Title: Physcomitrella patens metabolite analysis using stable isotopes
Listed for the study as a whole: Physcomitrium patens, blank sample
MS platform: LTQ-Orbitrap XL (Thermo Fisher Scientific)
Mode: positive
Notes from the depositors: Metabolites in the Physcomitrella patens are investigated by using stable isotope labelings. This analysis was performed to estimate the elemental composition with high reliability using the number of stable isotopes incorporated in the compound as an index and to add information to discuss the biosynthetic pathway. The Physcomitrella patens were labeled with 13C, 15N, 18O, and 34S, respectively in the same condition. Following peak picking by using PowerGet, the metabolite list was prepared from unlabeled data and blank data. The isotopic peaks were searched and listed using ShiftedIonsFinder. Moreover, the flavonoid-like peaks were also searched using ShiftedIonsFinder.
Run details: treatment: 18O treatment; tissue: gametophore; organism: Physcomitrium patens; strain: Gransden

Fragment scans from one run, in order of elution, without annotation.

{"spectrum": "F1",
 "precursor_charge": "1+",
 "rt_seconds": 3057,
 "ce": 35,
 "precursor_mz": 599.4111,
 "peak_list": [[203.1173, 0.11], [209.2554, 0.12], [221.0961, 1.00], [223.2247, 0.09], [247.1748, 0.15], [299.2227, 0.18], [313.2640, 0.11], [365.3260, 0.13], [373.2247, 0.10], [377.2272, 0.09], [387.3501, 0.10], [391.4053, 0.42], [413.2855, 0.09], [419.4397, 0.18], [427.3033, 0.14], [431.3862, 0.20], [441.3478, 0.13], [507.3325, 0.47], [539.2812, 0.28], [543.3532, 0.17], [563.4280, 0.14], [581.4343, 0.80]]}

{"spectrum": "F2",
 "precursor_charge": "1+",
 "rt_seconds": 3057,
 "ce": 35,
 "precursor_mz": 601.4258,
 "peak_list": [[221.1255, 0.19], [222.2456, 0.06], [378.3127, 0.06], [393.1449, 0.08], [394.2300, 0.09], [491.1643, 0.04], [492.2814, 0.12], [509.5446, 0.12], [510.4824, 0.34], [566.5031, 0.11], [584.2827, 1.00]]}

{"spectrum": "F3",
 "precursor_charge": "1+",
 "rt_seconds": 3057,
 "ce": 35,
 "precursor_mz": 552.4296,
 "peak_list": [[209.1504, 0.06], [235.1933, 0.06], [259.0577, 0.06], [346.0177, 0.06], [350.2928, 0.07], [361.3525, 0.06], [376.0242, 0.07], [399.4926, 0.06], [400.3880, 0.11], [401.4634, 0.07], [412.4068, 0.06], [413.4263, 0.08], [414.4196, 0.06], [431.4232, 0.13], [432.3207, 0.06], [454.6569, 0.07], [456.5467, 0.06], [462.2596, 0.13], [491.2867, 0.06], [498.3777, 0.14], [535.7817, 0.11], [536.5035, 1.00]]}

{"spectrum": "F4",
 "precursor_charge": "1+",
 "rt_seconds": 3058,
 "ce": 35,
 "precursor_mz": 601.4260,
 "peak_list": [[209.2519, 0.08], [221.1138, 0.44], [222.1726, 0.07], [247.2181, 0.06], [287.2561, 0.08], [299.2780, 0.07], [365.3102, 0.08], [377.3062, 0.09], [391.2682, 0.15], [393.3528, 0.08], [419.4278, 0.09], [431.3308, 0.07], [491.3562, 0.21], [507.2645, 0.13], [508.3041, 0.09], [509.3629, 0.40], [520.2573, 0.08], [565.4907, 0.09], [581.3779, 0.24], [582.6077, 0.23], [583.4323, 1.00], [584.4320, 0.11]]}

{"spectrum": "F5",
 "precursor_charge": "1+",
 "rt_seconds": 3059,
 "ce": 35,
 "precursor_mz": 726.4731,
 "peak_list": [[244.1706, 0.13], [349.1050, 0.13], [393.9362, 0.11], [422.4123, 1.00], [435.3493, 0.18], [439.5269, 0.59], [440.4934, 0.14], [473.1013, 0.15], [502.7712, 0.11], [526.4748, 0.28], [543.5146, 0.13], [544.1744, 0.62], [607.2700, 0.11], [613.6048, 0.12], [641.3670, 0.10], [658.4128, 0.14], [661.5170, 0.13], [680.0347, 0.28], [689.2264, 0.10], [691.0922, 0.13], [707.6368, 0.29], [708.4873, 0.43]]}

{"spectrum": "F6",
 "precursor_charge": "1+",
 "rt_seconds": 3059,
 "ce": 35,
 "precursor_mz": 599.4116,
 "peak_list": [[207.1348, 0.11], [209.1315, 0.09], [221.1841, 0.84], [223.1106, 0.10], [247.0651, 0.13], [287.2304, 0.10], [299.2445, 0.18], [313.3308, 0.09], [365.3424, 0.15], [373.1612, 0.09], [377.2425, 0.11], [387.3810, 0.13], [391.3157, 0.39], [419.3462, 0.26], [427.3677, 0.11], [431.3383, 0.18], [507.4752, 0.46], [538.3878, 0.12], [539.3286, 0.33], [543.3893, 0.14], [563.3730, 0.16], [581.3979, 1.00]]}

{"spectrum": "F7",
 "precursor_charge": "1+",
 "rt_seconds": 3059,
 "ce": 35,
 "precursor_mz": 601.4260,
 "peak_list": [[180.9510, 0.05], [209.1743, 0.06], [221.1339, 0.21], [222.2285, 0.07], [286.2789, 0.05], [301.2200, 0.05], [378.3817, 0.05], [393.3212, 0.07], [394.3174, 0.07], [422.3232, 0.06], [491.3504, 0.06], [492.4324, 0.16], [509.5116, 0.23], [510.4525, 0.31], [565.5759, 0.05], [566.3552, 0.10], [582.6435, 0.05], [583.3969, 0.34], [584.3686, 1.00]]}

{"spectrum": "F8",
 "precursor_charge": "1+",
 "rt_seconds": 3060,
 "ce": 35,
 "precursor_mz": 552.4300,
 "peak_list": [[172.1989, 0.06], [187.2203, 0.08], [265.2998, 0.10], [267.1357, 0.07], [304.3546, 0.07], [333.3655, 0.07], [346.4144, 0.10], [348.2991, 0.07], [349.2938, 0.06], [350.3719, 0.06], [400.3732, 0.10], [401.3402, 0.07], [412.4102, 0.07], [414.3375, 0.14], [428.3576, 0.07], [431.2601, 0.09], [456.5490, 0.09], [462.3252, 0.08], [470.5272, 0.07], [497.2859, 0.12], [498.4985, 0.28], [536.4227, 1.00]]}

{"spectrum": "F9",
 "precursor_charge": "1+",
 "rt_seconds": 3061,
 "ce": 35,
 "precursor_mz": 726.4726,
 "peak_list": [[215.2354, 0.16], [339.0573, 0.19], [362.7585, 0.17], [421.9474, 0.42], [423.4567, 0.22], [526.3676, 0.22], [529.4764, 0.41], [544.3044, 0.44], [545.2250, 0.21], [565.4200, 0.27], [580.2421, 0.26], [603.3580, 0.16], [621.4518, 0.21], [630.6879, 0.20], [679.3103, 0.83], [680.1245, 0.66], [681.3843, 0.29], [691.1124, 0.99], [705.4709, 0.34], [706.7585, 1.00], [707.6511, 0.57], [708.6146, 0.64]]}

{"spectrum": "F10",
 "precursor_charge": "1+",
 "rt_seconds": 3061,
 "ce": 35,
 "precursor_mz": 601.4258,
 "peak_list": [[203.1632, 0.04], [207.2089, 0.05], [209.1945, 0.08], [221.1267, 0.31], [222.1628, 0.06], [223.1882, 0.07], [287.2217, 0.06], [300.3517, 0.04], [301.2939, 0.06], [377.2883, 0.06], [391.2964, 0.05], [393.3107, 0.12], [420.4026, 0.05], [421.4549, 0.04], [491.4691, 0.21], [508.7673, 0.19], [509.3799, 0.46], [543.5644, 0.04], [565.3802, 0.15], [581.4141, 0.04], [582.6046, 0.21], [583.4404, 1.00]]}

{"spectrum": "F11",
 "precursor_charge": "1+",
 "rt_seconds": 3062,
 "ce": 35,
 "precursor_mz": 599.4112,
 "peak_list": [[181.1853, 0.09], [203.2338, 0.09], [221.2298, 0.80], [247.1357, 0.11], [287.3233, 0.10], [299.3711, 0.20], [365.3492, 0.12], [375.2224, 0.10], [377.3304, 0.11], [387.2865, 0.13], [391.2264, 0.37], [419.2970, 0.24], [427.3335, 0.11], [431.2523, 0.23], [441.3237, 0.09], [506.7918, 0.11], [507.4330, 0.47], [538.3848, 0.16], [539.3644, 0.39], [543.3928, 0.19], [563.3592, 0.16], [581.3006, 1.00]]}

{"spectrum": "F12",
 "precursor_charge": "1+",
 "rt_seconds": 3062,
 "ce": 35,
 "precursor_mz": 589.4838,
 "peak_list": [[477.4008, 0.10], [479.4043, 0.06], [491.5221, 0.13], [497.4583, 0.28], [505.4495, 0.08], [515.5309, 0.13], [571.4404, 1.00]]}

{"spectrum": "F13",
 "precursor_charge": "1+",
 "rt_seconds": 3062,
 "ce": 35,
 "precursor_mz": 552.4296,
 "peak_list": [[267.2376, 0.08], [284.3217, 0.07], [292.3130, 0.07], [337.7862, 0.07], [346.3308, 0.07], [398.3725, 0.07], [400.3386, 0.08], [401.3874, 0.09], [413.2928, 0.08], [414.4180, 0.09], [430.4961, 0.09], [431.3370, 0.10], [432.3228, 0.12], [453.3908, 0.07], [456.3550, 0.10], [462.5337, 0.07], [470.4584, 0.10], [472.5778, 0.08], [480.5645, 0.07], [497.4094, 0.16], [498.5026, 0.22], [536.4899, 1.00]]}

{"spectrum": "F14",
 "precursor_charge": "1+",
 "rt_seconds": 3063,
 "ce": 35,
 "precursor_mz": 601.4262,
 "peak_list": [[181.1561, 0.06], [209.1780, 0.06], [221.1122, 0.43], [222.1444, 0.08], [287.2848, 0.08], [299.2144, 0.07], [301.2679, 0.09], [377.2310, 0.09], [391.3224, 0.10], [393.2910, 0.11], [419.3076, 0.07], [431.4410, 0.06], [491.3334, 0.20], [507.2603, 0.14], [508.2972, 0.08], [509.3337, 0.39], [520.2138, 0.08], [565.3862, 0.07], [581.4180, 0.24], [582.6424, 0.27], [583.4183, 1.00], [584.4976, 0.14]]}

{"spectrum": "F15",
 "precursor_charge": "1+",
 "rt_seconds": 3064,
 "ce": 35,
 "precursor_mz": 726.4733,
 "peak_list": [[257.1355, 0.17], [422.1077, 0.88], [434.1915, 0.19], [526.3451, 0.53], [544.3247, 0.94], [566.6293, 0.14], [581.2135, 0.15], [593.1926, 0.21], [638.8633, 0.15], [641.5269, 0.19], [644.1874, 0.18], [655.0534, 0.16], [677.3975, 0.20], [680.1058, 1.00], [681.2160, 0.20], [689.8193, 0.35], [691.2690, 0.20], [693.2141, 0.19], [707.3682, 0.83], [708.1738, 0.44], [708.8295, 0.18], [709.8231, 0.23]]}

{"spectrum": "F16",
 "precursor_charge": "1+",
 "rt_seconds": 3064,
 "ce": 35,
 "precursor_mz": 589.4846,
 "peak_list": [[477.5320, 0.10], [479.4965, 0.05], [491.4882, 0.13], [497.5391, 0.28], [505.3801, 0.09], [515.5034, 0.14], [553.4839, 0.05], [571.4384, 1.00]]}

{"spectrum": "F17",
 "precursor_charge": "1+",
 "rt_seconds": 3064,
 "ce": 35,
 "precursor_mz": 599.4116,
 "peak_list": [[203.1978, 0.10], [221.2111, 0.80], [223.2237, 0.10], [247.2046, 0.14], [287.2087, 0.11], [299.2726, 0.20], [365.3051, 0.16], [377.3948, 0.14], [387.3106, 0.11], [391.3696, 0.43], [413.3757, 0.13], [419.3407, 0.30], [431.3477, 0.27], [507.4280, 0.48], [525.4766, 0.10], [538.3129, 0.12], [539.3332, 0.61], [541.4819, 0.15], [543.3596, 0.12], [563.5250, 0.16], [580.8116, 0.20], [581.4404, 1.00]]}

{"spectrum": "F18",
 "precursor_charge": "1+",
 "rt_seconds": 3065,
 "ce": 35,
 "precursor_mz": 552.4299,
 "peak_list": [[172.2195, 0.08], [212.1566, 0.08], [238.2572, 0.08], [253.2476, 0.08], [254.1989, 0.14], [284.1969, 0.07], [322.3201, 0.09], [338.3633, 0.08], [347.3890, 0.13], [359.3646, 0.09], [398.8208, 0.08], [400.3953, 0.14], [413.2479, 0.09], [430.2802, 0.11], [431.4496, 0.10], [432.3937, 0.11], [455.4295, 0.09], [456.4182, 0.09], [496.4444, 0.07], [497.4345, 0.10], [498.3691, 0.19], [536.3945, 1.00]]}

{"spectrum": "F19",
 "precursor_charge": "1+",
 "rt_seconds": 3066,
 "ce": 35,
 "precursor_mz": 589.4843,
 "peak_list": [[339.2034, 0.04], [477.3929, 0.09], [479.5299, 0.06], [491.4067, 0.13], [497.4099, 0.24], [498.4526, 0.10], [505.4260, 0.09], [515.4417, 0.11], [533.4374, 0.04], [570.5107, 0.08], [571.4644, 1.00], [572.4897, 0.35]]}

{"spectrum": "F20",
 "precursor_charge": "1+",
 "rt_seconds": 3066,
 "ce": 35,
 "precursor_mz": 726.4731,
 "peak_list": [[261.2059, 0.21], [310.7102, 0.21], [315.2055, 0.19], [422.2689, 1.00], [440.4039, 0.69], [474.4317, 0.21], [479.3936, 0.19], [526.5858, 0.65], [544.2142, 0.91], [579.3061, 0.20], [613.5599, 0.18], [657.4789, 0.25], [663.0345, 0.27], [666.5156, 0.34], [677.3624, 0.19], [680.4826, 0.79], [681.4111, 0.37], [690.8830, 0.39], [705.8713, 0.23], [707.3850, 0.90], [708.3269, 0.36], [709.3282, 0.55]]}

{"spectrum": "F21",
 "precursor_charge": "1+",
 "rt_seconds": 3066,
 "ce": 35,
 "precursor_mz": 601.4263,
 "peak_list": [[203.1017, 0.06], [207.2570, 0.04], [209.2377, 0.05], [221.1758, 0.23], [275.3297, 0.04], [287.2731, 0.05], [301.3542, 0.05], [377.2840, 0.07], [391.3665, 0.04], [392.4811, 0.05], [393.3954, 0.13], [431.3543, 0.04], [435.2493, 0.04], [490.8763, 0.04], [491.5401, 0.20], [509.3533, 0.51], [543.5662, 0.04], [565.4080, 0.13], [582.5752, 0.24], [583.4561, 1.00]]}

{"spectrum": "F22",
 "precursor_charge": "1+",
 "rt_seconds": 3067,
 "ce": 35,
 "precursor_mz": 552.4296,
 "peak_list": [[226.2158, 0.07], [227.2493, 0.07], [346.3170, 0.07], [347.4180, 0.08], [348.3974, 0.12], [349.2834, 0.10], [350.2895, 0.07], [360.4203, 0.07], [361.3678, 0.09], [362.3513, 0.09], [399.1894, 0.07], [414.4156, 0.12], [430.7302, 0.09], [431.3844, 0.08], [432.2505, 0.18], [456.5009, 0.08], [460.2876, 0.07], [472.2866, 0.07], [480.3865, 0.07], [497.6588, 0.14], [498.4963, 0.13], [536.4316, 1.00]]}

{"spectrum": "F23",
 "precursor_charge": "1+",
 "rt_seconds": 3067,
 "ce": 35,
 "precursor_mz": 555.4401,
 "peak_list": [[177.2044, 0.08], [212.1932, 0.06], [222.2031, 0.07], [265.2985, 0.08], [322.2493, 0.09], [335.2478, 0.07], [361.2842, 0.07], [401.3839, 0.10], [414.4796, 0.09], [415.4267, 0.06], [431.4031, 0.07], [432.2832, 0.14], [433.3184, 0.06], [445.3079, 0.07], [456.5016, 0.09], [457.5262, 0.06], [471.5101, 0.11], [481.4201, 0.06], [497.4681, 0.08], [498.4341, 0.10], [499.3607, 0.17], [537.3139, 1.00]]}

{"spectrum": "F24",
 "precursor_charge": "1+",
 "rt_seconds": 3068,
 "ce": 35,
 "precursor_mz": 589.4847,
 "peak_list": [[337.4075, 0.04], [339.3732, 0.05], [477.4103, 0.11], [479.4714, 0.05], [491.4793, 0.12], [497.4800, 0.25], [498.4299, 0.08], [505.3370, 0.09], [515.4361, 0.11], [516.3431, 0.05], [553.4503, 0.04], [570.8423, 0.12], [571.4948, 1.00], [572.4949, 0.30]]}

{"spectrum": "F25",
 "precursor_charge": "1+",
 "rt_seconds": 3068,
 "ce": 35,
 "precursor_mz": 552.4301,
 "peak_list": [[269.3349, 0.08], [271.1140, 0.08], [278.1953, 0.08], [282.3011, 0.10], [293.2926, 0.08], [298.1851, 0.11], [319.3757, 0.09], [321.3205, 0.14], [347.3582, 0.09], [361.3603, 0.07], [399.4636, 0.12], [413.4177, 0.08], [414.4126, 0.10], [417.3696, 0.07], [430.3929, 0.10], [431.2662, 0.08], [432.3618, 0.10], [480.5644, 0.08], [497.2594, 0.11], [498.3158, 0.24], [509.2639, 0.07], [536.5023, 1.00]]}

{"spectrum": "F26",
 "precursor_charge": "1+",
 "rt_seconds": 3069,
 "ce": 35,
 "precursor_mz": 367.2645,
 "peak_list": [[157.0192, 0.15], [171.1959, 0.11], [175.2128, 0.11], [183.2148, 0.14], [197.2346, 0.12], [199.1346, 0.17], [201.2229, 0.11], [209.1826, 0.46], [211.1538, 0.11], [213.2110, 0.11], [225.2182, 0.13], [227.1551, 1.00], [239.2152, 0.12], [253.2218, 0.13], [255.3128, 0.10], [265.2555, 0.13], [275.2232, 0.18], [283.1918, 0.11], [293.2708, 0.19], [307.3174, 0.11], [331.3347, 0.17], [349.2532, 0.97]]}

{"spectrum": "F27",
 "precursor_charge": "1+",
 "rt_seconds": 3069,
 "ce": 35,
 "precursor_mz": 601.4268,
 "peak_list": [[209.1944, 0.06], [221.1539, 0.25], [223.1941, 0.05], [275.1620, 0.04], [287.2203, 0.05], [375.1186, 0.05], [377.3381, 0.05], [393.3554, 0.15], [421.4249, 0.04], [435.1282, 0.04], [491.3514, 0.14], [508.1923, 0.06], [509.3204, 0.46], [565.4148, 0.13], [581.5219, 0.05], [582.4084, 0.09], [583.4088, 1.00]]}

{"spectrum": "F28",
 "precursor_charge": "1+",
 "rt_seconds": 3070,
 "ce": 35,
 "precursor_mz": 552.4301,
 "peak_list": [[173.1037, 0.07], [176.2267, 0.07], [197.2536, 0.08], [269.2539, 0.07], [297.2720, 0.08], [315.2100, 0.07], [346.3973, 0.09], [360.2755, 0.10], [375.4100, 0.11], [412.4252, 0.12], [413.3193, 0.13], [414.3757, 0.09], [417.4291, 0.07], [429.4592, 0.11], [430.3644, 0.12], [431.5233, 0.25], [459.5064, 0.08], [461.5096, 0.15], [469.4255, 0.09], [479.2701, 0.13], [497.4556, 0.20], [535.3797, 1.00]]}

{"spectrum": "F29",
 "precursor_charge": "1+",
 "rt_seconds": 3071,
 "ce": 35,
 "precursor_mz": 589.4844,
 "peak_list": [[311.3419, 0.05], [477.4053, 0.10], [478.3199, 0.04], [479.4361, 0.05], [491.4061, 0.12], [497.4857, 0.22], [498.4051, 0.09], [505.4144, 0.10], [515.4581, 0.09], [519.5339, 0.04], [533.4365, 0.04], [570.3312, 0.05], [571.4620, 1.00], [572.5862, 0.33]]}

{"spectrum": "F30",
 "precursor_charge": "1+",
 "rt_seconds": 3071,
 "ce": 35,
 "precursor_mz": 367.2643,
 "peak_list": [[157.1342, 0.15], [171.1284, 0.12], [173.1666, 0.11], [175.0886, 0.11], [183.1070, 0.13], [185.0637, 0.10], [187.1843, 0.09], [197.2442, 0.11], [199.2380, 0.15], [201.2388, 0.11], [209.0900, 0.40], [225.2475, 0.12], [227.2588, 0.98], [239.2714, 0.14], [255.2347, 0.13], [265.1976, 0.11], [267.2060, 0.10], [271.2198, 0.10], [275.1839, 0.12], [293.2505, 0.15], [331.2760, 0.19], [349.3299, 1.00]]}

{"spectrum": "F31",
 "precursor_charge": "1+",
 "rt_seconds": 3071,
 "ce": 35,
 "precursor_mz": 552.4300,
 "peak_list": [[253.2018, 0.08], [255.2927, 0.08], [281.1633, 0.07], [282.3103, 0.07], [286.3282, 0.08], [293.0310, 0.07], [346.1825, 0.09], [400.3980, 0.13], [413.3937, 0.10], [414.4630, 0.08], [429.7822, 0.08], [431.4254, 0.17], [432.4417, 0.12], [452.5033, 0.09], [474.2747, 0.07], [480.4440, 0.08], [484.4009, 0.09], [496.4642, 0.08], [497.4314, 0.10], [498.4140, 0.29], [512.4323, 0.07], [536.4332, 1.00]]}

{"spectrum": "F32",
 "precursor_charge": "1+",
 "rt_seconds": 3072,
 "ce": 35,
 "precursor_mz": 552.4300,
 "peak_list": [[176.1435, 0.07], [197.2108, 0.07], [210.2186, 0.09], [265.3278, 0.09], [282.7980, 0.08], [304.2661, 0.07], [346.3391, 0.09], [347.2892, 0.11], [360.2624, 0.08], [398.1347, 0.07], [399.3690, 0.09], [413.4310, 0.11], [417.2751, 0.07], [430.3986, 0.12], [431.4109, 0.07], [441.4288, 0.10], [459.4092, 0.07], [461.3997, 0.09], [473.5384, 0.07], [479.4025, 0.15], [497.2974, 0.34], [535.4615, 1.00]]}

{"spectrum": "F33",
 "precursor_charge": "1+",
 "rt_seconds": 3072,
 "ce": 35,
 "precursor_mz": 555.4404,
 "peak_list": [[174.1445, 0.08], [212.1974, 0.10], [225.0309, 0.09], [227.1920, 0.09], [237.2274, 0.08], [311.2315, 0.09], [323.2143, 0.09], [349.2276, 0.12], [376.3784, 0.08], [400.4047, 0.12], [401.4810, 0.17], [413.2996, 0.09], [429.4161, 0.08], [431.2374, 0.11], [432.3339, 0.21], [433.2692, 0.15], [456.3716, 0.08], [470.4573, 0.08], [498.4296, 0.11], [499.3869, 0.24], [536.7198, 0.31], [537.5338, 1.00]]}

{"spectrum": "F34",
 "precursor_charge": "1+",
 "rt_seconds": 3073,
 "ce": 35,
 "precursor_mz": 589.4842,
 "peak_list": [[477.4241, 0.09], [479.4515, 0.04], [491.3507, 0.12], [497.4953, 0.25], [498.4773, 0.09], [505.3585, 0.05], [515.4225, 0.09], [516.5485, 0.05], [571.4601, 1.00], [572.5153, 0.24]]}

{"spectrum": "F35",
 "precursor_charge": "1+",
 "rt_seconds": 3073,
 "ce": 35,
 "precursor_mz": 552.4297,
 "peak_list": [[174.1481, 0.09], [210.1845, 0.08], [224.1658, 0.08], [266.2163, 0.09], [347.4004, 0.09], [361.3483, 0.09], [362.2790, 0.13], [400.3994, 0.11], [404.3987, 0.08], [414.4693, 0.08], [431.3778, 0.12], [432.4374, 0.11], [446.4080, 0.09], [454.4507, 0.13], [456.4807, 0.07], [457.7115, 0.09], [462.3466, 0.12], [470.2399, 0.11], [497.5534, 0.19], [498.4177, 0.16], [535.8454, 0.14], [536.4624, 1.00]]}

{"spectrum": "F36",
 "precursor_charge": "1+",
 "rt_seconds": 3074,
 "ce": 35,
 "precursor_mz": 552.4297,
 "peak_list": [[176.1432, 0.08], [224.2262, 0.09], [285.1515, 0.10], [297.2720, 0.09], [346.3618, 0.11], [347.2471, 0.09], [359.0201, 0.10], [360.2556, 0.09], [399.1717, 0.09], [400.3754, 0.08], [413.3372, 0.09], [415.4752, 0.08], [427.3439, 0.08], [429.2996, 0.07], [430.5265, 0.10], [431.3913, 0.18], [441.2726, 0.11], [445.3921, 0.08], [461.3872, 0.09], [496.4931, 0.08], [497.3972, 0.29], [535.3354, 1.00]]}

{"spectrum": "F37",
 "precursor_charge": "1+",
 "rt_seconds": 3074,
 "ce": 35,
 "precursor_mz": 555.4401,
 "peak_list": [[211.2083, 0.07], [227.1526, 0.08], [264.2915, 0.07], [279.2243, 0.06], [322.2309, 0.07], [323.3121, 0.07], [347.3228, 0.07], [348.4207, 0.09], [349.4080, 0.07], [375.3171, 0.09], [389.2336, 0.07], [399.2321, 0.07], [401.4471, 0.10], [414.3157, 0.08], [415.5079, 0.14], [431.1372, 0.11], [432.3259, 0.11], [433.3622, 0.06], [457.4582, 0.08], [498.4182, 0.11], [499.4241, 0.22], [537.3820, 1.00]]}

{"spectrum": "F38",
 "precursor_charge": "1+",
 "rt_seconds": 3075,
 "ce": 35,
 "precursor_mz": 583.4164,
 "peak_list": [[209.2575, 0.09], [211.1772, 0.06], [219.1822, 0.06], [221.1714, 0.17], [233.1832, 0.10], [311.1931, 0.10], [351.2803, 0.12], [359.3343, 0.07], [363.3358, 0.10], [365.3596, 0.07], [375.2694, 0.16], [377.2130, 0.45], [385.3890, 0.10], [415.3171, 0.07], [425.3795, 0.10], [429.3200, 0.10], [443.3036, 0.09], [490.8246, 0.09], [491.4794, 0.72], [523.3989, 0.07], [547.4830, 0.11], [565.3571, 1.00]]}

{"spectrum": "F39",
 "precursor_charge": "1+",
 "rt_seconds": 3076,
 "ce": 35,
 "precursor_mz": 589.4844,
 "peak_list": [[335.1624, 0.04], [337.3588, 0.04], [477.4218, 0.10], [479.5015, 0.06], [491.3534, 0.13], [497.4409, 0.23], [498.4001, 0.09], [505.3719, 0.06], [515.3824, 0.14], [516.4239, 0.04], [533.5219, 0.04], [571.3896, 1.00], [572.4608, 0.31]]}

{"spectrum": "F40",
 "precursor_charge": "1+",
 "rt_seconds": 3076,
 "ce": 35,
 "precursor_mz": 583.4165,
 "peak_list": [[175.0399, 0.05], [209.2071, 0.08], [221.1682, 0.17], [223.2851, 0.06], [275.1507, 0.06], [283.2286, 0.05], [311.1089, 0.07], [345.3140, 0.06], [351.1279, 0.09], [359.3849, 0.08], [363.4503, 0.08], [365.2562, 0.06], [375.3269, 0.10], [377.2452, 0.37], [385.2707, 0.05], [425.3159, 0.07], [429.2541, 0.05], [443.2079, 0.05], [491.3047, 0.67], [509.3586, 0.05], [547.4420, 0.08], [565.3616, 1.00]]}

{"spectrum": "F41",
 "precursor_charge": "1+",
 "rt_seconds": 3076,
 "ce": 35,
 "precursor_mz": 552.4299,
 "peak_list": [[171.1401, 0.07], [211.1817, 0.09], [221.1600, 0.07], [227.2560, 0.07], [280.2762, 0.06], [322.2780, 0.06], [346.2207, 0.09], [359.3361, 0.06], [360.3992, 0.09], [361.1381, 0.06], [387.0487, 0.08], [399.0711, 0.07], [401.3839, 0.06], [414.4355, 0.06], [430.3666, 0.06], [431.4322, 0.08], [432.4919, 0.09], [460.5142, 0.06], [497.4704, 0.07], [498.5167, 0.22], [509.0547, 0.08], [536.5058, 1.00]]}

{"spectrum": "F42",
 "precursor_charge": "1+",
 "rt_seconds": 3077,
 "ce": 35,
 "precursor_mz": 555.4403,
 "peak_list": [[211.2029, 0.06], [242.2274, 0.06], [268.7313, 0.07], [285.1235, 0.06], [287.2454, 0.06], [400.3493, 0.06], [401.2775, 0.07], [414.4837, 0.09], [415.4821, 0.06], [431.4701, 0.12], [432.5112, 0.10], [433.3523, 0.10], [455.4735, 0.06], [456.4310, 0.06], [457.3592, 0.06], [459.1235, 0.06], [463.2951, 0.09], [474.5050, 0.06], [497.5847, 0.07], [499.4272, 0.17], [536.4740, 0.17], [537.5606, 1.00]]}

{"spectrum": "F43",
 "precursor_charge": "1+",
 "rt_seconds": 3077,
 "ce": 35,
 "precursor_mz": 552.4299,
 "peak_list": [[194.1825, 0.09], [220.9933, 0.10], [225.1989, 0.09], [267.2871, 0.10], [297.3408, 0.10], [319.3799, 0.11], [322.2988, 0.10], [338.3567, 0.11], [346.2703, 0.16], [360.3476, 0.09], [361.2725, 0.12], [413.3747, 0.13], [429.4982, 0.11], [430.4073, 0.16], [431.5013, 0.17], [441.4044, 0.10], [444.9846, 0.12], [461.2692, 0.15], [469.7313, 0.11], [497.4359, 0.31], [511.4686, 0.11], [535.4408, 1.00]]}

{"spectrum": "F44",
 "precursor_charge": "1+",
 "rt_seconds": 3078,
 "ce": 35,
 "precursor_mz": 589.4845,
 "peak_list": [[477.3336, 0.10], [479.4508, 0.05], [491.4991, 0.12], [497.4681, 0.22], [498.4833, 0.08], [505.3727, 0.07], [515.3835, 0.09], [516.3574, 0.04], [571.4344, 1.00], [572.4495, 0.34]]}

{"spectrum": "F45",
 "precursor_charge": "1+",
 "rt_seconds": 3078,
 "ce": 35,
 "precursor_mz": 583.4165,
 "peak_list": [[203.1910, 0.05], [221.1086, 0.18], [223.2221, 0.07], [261.1839, 0.06], [263.0955, 0.05], [299.2134, 0.05], [311.2736, 0.06], [359.2493, 0.07], [363.2736, 0.11], [375.2581, 0.11], [377.2858, 0.24], [385.4100, 0.07], [391.3804, 0.05], [415.4086, 0.05], [425.4553, 0.07], [443.4120, 0.09], [451.4260, 0.06], [477.3707, 0.06], [491.3632, 0.66], [509.4294, 0.08], [547.5074, 0.10], [565.3528, 1.00]]}

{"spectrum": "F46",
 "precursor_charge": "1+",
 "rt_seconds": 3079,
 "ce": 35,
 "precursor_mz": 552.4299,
 "peak_list": [[220.9953, 0.08], [225.1692, 0.07], [227.2377, 0.09], [258.0217, 0.07], [266.2464, 0.07], [284.2554, 0.06], [335.3151, 0.07], [346.3970, 0.08], [347.8608, 0.08], [348.7854, 0.08], [358.4334, 0.08], [359.2445, 0.09], [398.1111, 0.09], [399.2342, 0.06], [400.4034, 0.11], [414.4709, 0.09], [432.3324, 0.13], [466.3063, 0.07], [497.3991, 0.12], [498.5569, 0.26], [509.1118, 0.11], [536.4179, 1.00]]}

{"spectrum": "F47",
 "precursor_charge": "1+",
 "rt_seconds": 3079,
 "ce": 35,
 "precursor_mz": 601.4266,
 "peak_list": [[221.0743, 0.16], [301.2814, 0.06], [375.2542, 0.05], [377.3093, 0.04], [391.2682, 0.05], [393.2640, 0.13], [491.4615, 0.16], [508.6782, 0.07], [509.4731, 0.34], [565.2874, 0.18], [581.3011, 0.05], [583.2855, 1.00]]}

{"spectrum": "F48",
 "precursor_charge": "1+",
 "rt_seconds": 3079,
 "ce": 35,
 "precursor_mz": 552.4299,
 "peak_list": [[209.1880, 0.10], [223.1879, 0.15], [265.2178, 0.09], [268.2385, 0.08], [278.2564, 0.08], [321.1941, 0.08], [345.3561, 0.11], [347.4216, 0.10], [357.1886, 0.07], [360.4442, 0.09], [371.3691, 0.07], [398.4265, 0.07], [399.4052, 0.08], [411.4620, 0.09], [413.4442, 0.10], [431.3823, 0.19], [461.4272, 0.09], [469.2864, 0.08], [473.4905, 0.10], [479.4263, 0.16], [497.3621, 0.18], [535.3536, 1.00]]}

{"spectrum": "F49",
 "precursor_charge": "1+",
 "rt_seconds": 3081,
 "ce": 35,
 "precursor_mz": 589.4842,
 "peak_list": [[311.2480, 0.05], [477.3415, 0.11], [479.4299, 0.05], [491.5532, 0.11], [492.4248, 0.05], [497.3987, 0.25], [498.4647, 0.11], [505.4142, 0.09], [515.4364, 0.12], [516.5795, 0.04], [570.8557, 0.08], [571.5386, 1.00], [572.5757, 0.33]]}

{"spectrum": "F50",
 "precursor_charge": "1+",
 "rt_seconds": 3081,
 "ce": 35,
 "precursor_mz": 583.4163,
 "peak_list": [[209.1682, 0.07], [221.0982, 0.18], [223.1912, 0.07], [233.1781, 0.08], [249.2469, 0.08], [287.3050, 0.06], [289.1840, 0.08], [311.3126, 0.07], [351.3877, 0.07], [357.3386, 0.07], [363.3466, 0.12], [375.2892, 0.12], [377.2944, 0.31], [391.3999, 0.08], [415.3845, 0.07], [425.3562, 0.10], [429.3737, 0.07], [490.9537, 0.15], [491.5641, 0.65], [509.4011, 0.07], [547.4724, 0.14], [565.3488, 1.00]]}

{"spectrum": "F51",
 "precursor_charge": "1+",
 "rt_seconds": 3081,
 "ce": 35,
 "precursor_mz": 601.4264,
 "peak_list": [[221.1531, 0.19], [235.2812, 0.05], [301.2762, 0.05], [375.3555, 0.06], [391.2949, 0.04], [393.3727, 0.14], [491.4578, 0.15], [508.7676, 0.07], [509.4655, 0.36], [543.2686, 0.04], [565.5468, 0.15], [581.4166, 0.04], [582.7455, 0.26], [583.4344, 1.00]]}

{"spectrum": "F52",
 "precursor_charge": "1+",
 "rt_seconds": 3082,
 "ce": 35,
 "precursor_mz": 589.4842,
 "peak_list": [[417.4885, 0.05], [463.4011, 0.05], [477.4185, 0.10], [478.4131, 0.08], [479.4562, 0.07], [480.5494, 0.06], [491.4163, 0.14], [492.4288, 0.12], [497.4183, 0.27], [498.4589, 0.26], [505.4587, 0.07], [506.4804, 0.08], [515.4766, 0.12], [516.4723, 0.13], [519.3961, 0.05], [554.5328, 0.05], [571.4666, 0.83], [572.4697, 1.00]]}

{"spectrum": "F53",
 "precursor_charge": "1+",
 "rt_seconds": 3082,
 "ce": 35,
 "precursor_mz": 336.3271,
 "peak_list": [[212.2161, 0.04], [226.2631, 0.06], [240.2513, 0.07], [252.2468, 0.04], [280.2445, 0.04], [301.3073, 0.38], [319.2135, 1.00]]}

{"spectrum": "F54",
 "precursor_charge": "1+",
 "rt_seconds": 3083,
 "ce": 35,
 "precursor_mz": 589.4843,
 "peak_list": [[339.3304, 0.04], [477.4211, 0.09], [478.4468, 0.04], [479.4308, 0.06], [491.3978, 0.11], [492.5058, 0.05], [497.4501, 0.26], [498.4529, 0.11], [505.5795, 0.05], [515.3900, 0.11], [553.5403, 0.05], [571.3754, 1.00], [572.4666, 0.45]]}

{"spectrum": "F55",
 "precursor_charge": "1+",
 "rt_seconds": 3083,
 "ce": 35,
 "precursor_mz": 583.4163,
 "peak_list": [[209.2152, 0.05], [221.2456, 0.16], [223.1749, 0.05], [277.3349, 0.05], [311.2127, 0.05], [345.4246, 0.05], [349.2276, 0.05], [351.2834, 0.09], [363.3578, 0.06], [375.1719, 0.10], [377.2698, 0.22], [385.3439, 0.06], [425.2751, 0.08], [427.3214, 0.06], [429.3951, 0.06], [477.3012, 0.07], [490.6504, 0.08], [491.3745, 0.64], [509.3883, 0.06], [527.2210, 0.07], [547.4753, 0.13], [565.3006, 1.00]]}

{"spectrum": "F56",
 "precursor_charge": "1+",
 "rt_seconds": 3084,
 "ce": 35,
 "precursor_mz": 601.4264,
 "peak_list": [[181.1006, 0.05], [209.1499, 0.05], [221.1816, 0.23], [223.2407, 0.04], [235.1603, 0.04], [375.2015, 0.05], [391.3335, 0.04], [393.3188, 0.16], [421.3757, 0.05], [491.4492, 0.14], [508.6843, 0.10], [509.3809, 0.41], [565.3514, 0.13], [581.2264, 0.05], [582.6714, 0.35], [583.4617, 1.00]]}

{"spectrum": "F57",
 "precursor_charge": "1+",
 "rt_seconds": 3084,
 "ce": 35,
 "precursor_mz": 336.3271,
 "peak_list": [[198.1556, 0.05], [238.2835, 0.05], [252.2909, 0.05], [266.3001, 0.05], [301.2816, 0.41], [319.2796, 1.00]]}

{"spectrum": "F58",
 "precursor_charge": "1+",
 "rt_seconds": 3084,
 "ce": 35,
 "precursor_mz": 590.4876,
 "peak_list": [[477.4353, 0.06], [478.3949, 0.09], [480.5368, 0.06], [491.3588, 0.08], [492.4446, 0.13], [497.4786, 0.16], [498.4193, 0.28], [505.4579, 0.04], [506.5374, 0.07], [515.4052, 0.06], [516.4874, 0.13], [571.5578, 0.43], [572.4821, 1.00]]}

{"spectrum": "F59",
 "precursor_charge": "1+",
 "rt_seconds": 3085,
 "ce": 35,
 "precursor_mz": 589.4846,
 "peak_list": [[311.2665, 0.05], [339.3115, 0.04], [477.3824, 0.12], [478.4086, 0.06], [479.4319, 0.07], [491.4136, 0.13], [492.4349, 0.05], [497.4703, 0.25], [498.4461, 0.14], [505.4894, 0.09], [506.4647, 0.05], [515.4523, 0.12], [516.5779, 0.05], [553.5227, 0.04], [570.2865, 0.06], [571.4577, 1.00], [572.5150, 0.47]]}

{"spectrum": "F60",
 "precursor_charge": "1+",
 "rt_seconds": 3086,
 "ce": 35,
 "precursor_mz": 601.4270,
 "peak_list": [[209.1817, 0.06], [221.2678, 0.21], [223.1466, 0.08], [235.1935, 0.06], [239.1345, 0.05], [247.0987, 0.06], [287.3165, 0.05], [301.2148, 0.04], [353.0805, 0.04], [375.3483, 0.04], [391.3277, 0.09], [393.3655, 0.15], [491.5085, 0.17], [501.2963, 0.05], [507.5361, 0.04], [508.6534, 0.16], [509.3655, 0.40], [527.4424, 0.04], [565.4827, 0.13], [581.3127, 0.06], [582.6866, 0.33], [583.3898, 1.00]]}
